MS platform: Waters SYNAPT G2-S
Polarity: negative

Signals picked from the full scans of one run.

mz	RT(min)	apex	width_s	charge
402.996	1.24	4.3e3	4	-
418.969	1.24	2.0e3	4	-
647.143	1.24	1.4e3	6	-
403.102	1.24	1.3e3	4	-
323.039	1.24	8.2e2	7	-
289.057	1.25	3.1e3	4	-
369.008	1.25	2.1e3	5	-
281.028	1.25	1.8e3	7	-
172.062	1.25	1.3e3	4	-
308.081	1.25	1.2e3	8	1
271.006	1.25	8.4e2	11	-
130.022	1.25	7.4e2	7	-
170.082	1.25	6.8e2	6	-
472.071	1.25	6.3e2	4	-
485.128	1.25	4.6e2	4	-
551.067	1.25	3.7e2	4	-
365.046	1.25	3.7e2	7	-
148.973	1.27	3.8e3	8	-
188.986	1.27	2.9e3	5	-
167.035	1.27	2.7e3	6	1
362.051	1.27	2.7e3	4	-
217.989	1.27	1.9e3	9	-
162.023	1.27	1.6e3	9	-
298.954	1.27	1.5e3	6	-
184.062	1.27	1.0e3	7	-
165.021	1.27	8.4e2	8	-
384.981	1.27	8.0e2	4	-
471.928	1.27	7.8e2	6	-
365.156	1.27	6.9e2	3	-
123.008	1.27	5.8e2	11	-
399.947	1.27	5.7e2	6	-
149.474	1.27	4.2e2	6	-
175.024	1.29	3.6e3	6	-
336.910	1.29	3.0e3	8	-
234.007	1.29	1.6e3	4	-
139.039	1.29	1.5e3	7	-
117.055	1.29	1.1e3	6	-
343.067	1.29	9.0e2	4	-
124.016	1.29	8.1e2	7	-
292.049	1.29	6.3e2	5	-
